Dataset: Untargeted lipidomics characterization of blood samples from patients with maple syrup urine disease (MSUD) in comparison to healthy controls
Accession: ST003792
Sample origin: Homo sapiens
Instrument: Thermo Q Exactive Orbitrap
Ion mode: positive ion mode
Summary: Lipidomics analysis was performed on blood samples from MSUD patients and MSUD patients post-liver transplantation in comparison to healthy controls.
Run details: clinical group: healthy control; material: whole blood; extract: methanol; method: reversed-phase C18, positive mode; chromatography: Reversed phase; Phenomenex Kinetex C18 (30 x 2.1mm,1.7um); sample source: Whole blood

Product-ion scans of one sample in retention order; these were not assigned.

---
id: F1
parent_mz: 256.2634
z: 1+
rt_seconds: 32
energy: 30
m_z: [89.0809, 118.0135, 221.9588, 256.2629]
abundance: [402, 445, 446, 1000]

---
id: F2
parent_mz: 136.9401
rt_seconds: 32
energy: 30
m_z: [137.0460, 137.0706, 137.0961, 137.1070]
abundance: [1000, 89, 79, 84]

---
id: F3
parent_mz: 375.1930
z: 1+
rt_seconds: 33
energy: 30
m_z: [89.0966, 92.1144, 116.0019, 129.0073, 132.0198, 250.8588]
abundance: [905, 709, 867, 745, 874, 1000]

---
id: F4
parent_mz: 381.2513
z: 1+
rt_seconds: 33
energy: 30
m_z: [66.0583, 80.9847, 118.9011, 130.9652, 381.2481]
abundance: [571, 677, 660, 613, 1000]

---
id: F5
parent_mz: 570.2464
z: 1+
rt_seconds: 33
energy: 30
m_z: [102.9745, 140.1706, 156.0424, 186.9260, 230.2874, 261.8080, 427.1159]
abundance: [131, 134, 1000, 156, 139, 183, 190]

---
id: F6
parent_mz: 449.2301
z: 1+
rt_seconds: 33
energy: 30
m_z: [50.5987, 55.0991, 56.1847, 62.6633, 69.5303, 80.5897, 81.3497, 91.5495, 91.5554, 97.6426, 126.9011, 228.5903]
abundance: [413, 389, 412, 420, 432, 454, 449, 930, 1000, 432, 537, 515]

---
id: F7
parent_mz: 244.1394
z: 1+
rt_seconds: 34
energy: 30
m_z: [67.8950, 101.0091, 119.0194, 124.0247, 137.0297, 142.0352, 143.0553, 143.9750, 149.1788, 160.0457, 161.0291, 161.0660, 179.0409, 179.0766, 182.1370, 184.0820]
abundance: [31, 274, 1000, 78, 461, 625, 49, 34, 33, 191, 49, 858, 43, 590, 36, 83]

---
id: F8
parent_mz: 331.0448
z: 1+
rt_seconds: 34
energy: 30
m_z: [57.0708, 157.1529, 203.9827, 238.7341, 287.0538, 296.3124, 309.1489]
abundance: [837, 786, 827, 840, 1000, 897, 875]

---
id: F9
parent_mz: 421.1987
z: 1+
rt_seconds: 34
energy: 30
m_z: [50.0736, 53.0512, 83.1108, 94.8811, 95.0852, 125.8971]
abundance: [947, 732, 850, 878, 793, 1000]

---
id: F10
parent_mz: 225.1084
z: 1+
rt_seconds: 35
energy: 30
m_z: [101.0089, 119.0194, 124.0248, 137.0297, 142.0352, 160.0458, 161.0660, 179.0406, 179.0764, 184.0821]
abundance: [136, 727, 90, 287, 1000, 344, 343, 33, 286, 41]

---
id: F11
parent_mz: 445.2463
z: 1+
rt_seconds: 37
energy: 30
m_z: [59.0614, 68.0262, 140.0748, 141.9264, 202.8421, 289.7848, 342.7541]
abundance: [1000, 93, 122, 104, 122, 105, 119]

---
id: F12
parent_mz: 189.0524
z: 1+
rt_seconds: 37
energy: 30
m_z: [60.0817, 84.0815, 130.0864]
abundance: [363, 974, 1000]

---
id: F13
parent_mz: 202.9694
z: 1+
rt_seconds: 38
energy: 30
m_z: [53.4430, 70.6896, 91.5505, 91.5555, 119.0194, 137.0296, 191.0303]
abundance: [266, 306, 430, 392, 1000, 613, 318]

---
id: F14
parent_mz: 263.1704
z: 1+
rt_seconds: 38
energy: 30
m_z: [50.9752, 119.0191, 137.0293, 161.0667, 179.0769, 207.0529]
abundance: [114, 1000, 303, 863, 509, 146]

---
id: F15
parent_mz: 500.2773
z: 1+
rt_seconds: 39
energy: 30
m_z: [60.4682, 87.6937, 91.5551, 276.9891, 323.5797]
abundance: [342, 360, 1000, 397, 396]

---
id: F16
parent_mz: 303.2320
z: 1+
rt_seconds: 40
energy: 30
m_z: [53.9961, 161.1788, 215.0849, 218.2390, 241.2201, 303.2303]
abundance: [446, 575, 636, 696, 567, 1000]

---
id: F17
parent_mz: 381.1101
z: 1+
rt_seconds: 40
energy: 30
m_z: [55.0300, 72.0350, 104.8656, 105.1019, 223.2172, 246.7834, 251.0928]
abundance: [806, 883, 850, 938, 1000, 965, 967]

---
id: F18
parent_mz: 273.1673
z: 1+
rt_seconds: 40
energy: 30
m_z: [82.9412, 156.8408, 193.8073, 273.1670]
abundance: [127, 141, 139, 1000]

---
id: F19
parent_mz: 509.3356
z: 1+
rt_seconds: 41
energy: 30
m_z: [57.9778, 71.9228, 129.1133, 157.0385, 184.0733, 215.8378]
abundance: [112, 104, 117, 118, 1000, 134]

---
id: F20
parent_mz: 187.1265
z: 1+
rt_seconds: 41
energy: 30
m_z: [77.0157, 88.0224, 104.9929, 179.8807, 185.0657, 187.1264]
abundance: [199, 1000, 318, 186, 183, 622]

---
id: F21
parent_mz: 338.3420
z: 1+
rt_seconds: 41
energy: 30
m_z: [61.4377, 90.7357, 91.5556, 148.0059, 153.2053, 226.9527, 228.4657]
abundance: [736, 764, 1000, 749, 731, 879, 775]

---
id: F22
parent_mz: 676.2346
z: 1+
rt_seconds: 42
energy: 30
m_z: [57.0508, 169.8052, 557.1613, 616.1785]
abundance: [76, 81, 367, 1000]

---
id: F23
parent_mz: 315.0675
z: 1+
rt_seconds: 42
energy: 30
m_z: [114.0974, 134.1544, 136.0508, 154.8187, 315.0667]
abundance: [374, 363, 392, 400, 1000]

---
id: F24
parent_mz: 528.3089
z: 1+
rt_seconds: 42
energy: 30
m_z: [124.8486, 127.0662, 168.9588, 172.8321, 307.7642]
abundance: [1000, 949, 891, 910, 986]

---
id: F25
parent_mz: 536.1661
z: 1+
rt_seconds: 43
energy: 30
m_z: [104.1080, 153.9048, 160.0092, 167.0559, 184.0735, 189.2110, 190.9629, 206.0710, 299.0612, 496.4674]
abundance: [640, 363, 324, 495, 985, 360, 378, 358, 1000, 404]

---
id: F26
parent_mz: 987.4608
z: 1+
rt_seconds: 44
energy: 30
m_z: [69.4732, 78.5210, 80.4171, 81.7282, 89.1207, 91.5503, 91.5555, 102.3738, 143.4653, 204.3807, 477.3572, 942.9905]
abundance: [336, 291, 365, 322, 316, 476, 731, 336, 371, 361, 1000, 454]

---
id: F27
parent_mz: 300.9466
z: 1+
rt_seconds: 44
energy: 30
m_z: [54.3067, 55.6742, 56.3617, 64.6748, 67.0278, 71.3556, 74.2879, 88.2234, 115.7356, 136.9405]
abundance: [272, 291, 253, 293, 288, 306, 339, 337, 456, 1000]

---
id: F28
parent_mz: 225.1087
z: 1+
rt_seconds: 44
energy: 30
m_z: [101.0093, 119.0195, 124.0245, 137.0297, 142.0352, 160.0458, 161.0661, 165.0513, 179.0769]
abundance: [167, 625, 105, 247, 1000, 310, 345, 33, 284]

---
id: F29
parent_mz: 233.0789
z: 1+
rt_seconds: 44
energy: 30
m_z: [70.0054, 93.1280, 117.8448, 130.0868, 138.9342, 139.9008, 172.9553, 195.1433, 224.1077, 233.0795]
abundance: [446, 561, 567, 967, 546, 647, 647, 663, 573, 1000]

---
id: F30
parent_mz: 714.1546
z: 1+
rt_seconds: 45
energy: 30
m_z: [113.0253, 180.9242, 196.2286, 470.4153, 551.2297, 629.7585]
abundance: [882, 854, 962, 886, 926, 1000]

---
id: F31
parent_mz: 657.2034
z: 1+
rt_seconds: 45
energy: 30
m_z: [52.9388, 349.1756, 557.1663, 564.8340, 616.1768, 640.1389]
abundance: [34, 46, 372, 68, 1000, 51]

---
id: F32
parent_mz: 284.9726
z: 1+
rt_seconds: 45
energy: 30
m_z: [91.5506, 91.5553, 172.7359, 203.1200, 225.0433, 275.9651]
abundance: [640, 1000, 599, 591, 937, 625]

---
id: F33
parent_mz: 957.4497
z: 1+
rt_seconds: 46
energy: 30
m_z: [90.0728, 91.9640, 196.9569, 310.9024]
abundance: [768, 814, 907, 1000]

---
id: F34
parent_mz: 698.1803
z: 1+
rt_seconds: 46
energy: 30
m_z: [57.9195, 149.9036, 211.0649, 253.9554, 599.3224]
abundance: [796, 863, 991, 995, 1000]

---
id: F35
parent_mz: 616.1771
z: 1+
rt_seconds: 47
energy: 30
m_z: [61.9070, 298.9167, 397.9215, 498.1526, 557.1638, 557.2519, 616.1771]
abundance: [27, 25, 24, 44, 752, 26, 1000]

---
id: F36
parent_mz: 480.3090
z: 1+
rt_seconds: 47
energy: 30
m_z: [53.0491, 173.9532, 202.8937, 292.9849]
abundance: [641, 791, 1000, 911]

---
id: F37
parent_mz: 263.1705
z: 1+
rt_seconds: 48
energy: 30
m_z: [101.0094, 119.0190, 137.0295, 161.0662, 179.0762, 240.1327]
abundance: [299, 1000, 414, 883, 778, 162]

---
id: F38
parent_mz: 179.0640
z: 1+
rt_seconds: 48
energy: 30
m_z: [50.5757, 91.5520, 103.4955, 111.4351, 115.7253, 140.8786, 167.0608, 179.0641]
abundance: [94, 178, 121, 106, 117, 108, 121, 1000]

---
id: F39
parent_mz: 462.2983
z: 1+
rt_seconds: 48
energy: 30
m_z: [60.9032, 91.1056, 109.8413, 229.2380, 266.3122, 290.2521, 290.2846, 308.2940, 343.1761]
abundance: [206, 302, 239, 317, 288, 289, 1000, 544, 283]

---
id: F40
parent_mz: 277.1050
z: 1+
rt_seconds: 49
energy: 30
m_z: [100.0764, 130.0869, 174.1120, 277.1053]
abundance: [979, 1000, 771, 687]

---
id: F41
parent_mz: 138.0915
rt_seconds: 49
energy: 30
m_z: [52.0599, 138.0916]
abundance: [12, 1000]

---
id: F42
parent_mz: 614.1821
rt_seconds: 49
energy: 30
m_z: [76.9736, 107.0605, 137.0502, 141.8425, 555.1674, 614.1819]
abundance: [191, 201, 205, 206, 564, 1000]

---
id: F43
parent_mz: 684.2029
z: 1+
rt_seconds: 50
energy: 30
m_z: [61.9054, 175.1618, 193.9149, 241.1481]
abundance: [773, 958, 993, 1000]

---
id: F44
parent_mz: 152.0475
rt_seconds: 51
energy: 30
m_z: [57.0070, 58.0661, 59.0739, 116.0096, 135.0744, 152.0475]
abundance: [46, 129, 236, 48, 48, 1000]

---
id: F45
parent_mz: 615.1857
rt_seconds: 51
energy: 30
m_z: [50.8344, 59.4575, 64.2073, 66.0053, 86.6928, 91.5522, 139.7343, 468.1538, 482.1974]
abundance: [556, 558, 584, 607, 636, 1000, 617, 925, 750]

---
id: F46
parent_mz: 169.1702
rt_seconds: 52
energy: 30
m_z: [81.0702, 86.0971, 109.0653, 123.0808, 140.1867, 158.0541, 169.1703]
abundance: [214, 336, 464, 192, 134, 130, 1000]

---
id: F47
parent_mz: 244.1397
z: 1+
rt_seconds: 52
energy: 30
m_z: [101.0090, 119.0194, 124.0247, 137.0297, 142.0351, 160.0456, 161.0300, 161.0662, 179.0402, 179.0767]
abundance: [187, 1000, 33, 354, 508, 145, 44, 544, 68, 445]

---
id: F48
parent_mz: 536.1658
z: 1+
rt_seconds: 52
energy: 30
m_z: [124.8991, 143.9792, 203.9945, 299.0618, 522.8203]
abundance: [484, 513, 535, 1000, 472]

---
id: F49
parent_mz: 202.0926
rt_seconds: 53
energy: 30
m_z: [87.0695, 102.0920, 119.0197, 142.0357]
abundance: [712, 682, 983, 1000]

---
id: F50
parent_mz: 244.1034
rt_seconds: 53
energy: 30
m_z: [101.0089, 119.0195, 124.0246, 137.0298, 142.0352, 143.0563, 160.0458, 161.0294, 161.0662, 179.0407, 179.0767, 184.0816]
abundance: [140, 1000, 32, 431, 542, 48, 224, 35, 753, 70, 624, 74]

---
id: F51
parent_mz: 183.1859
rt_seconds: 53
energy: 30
m_z: [71.0864, 83.0860, 98.9848, 100.0249, 100.1125, 123.0811, 142.0350, 153.8358, 160.0462, 183.1862]
abundance: [256, 160, 286, 192, 281, 571, 495, 200, 437, 1000]
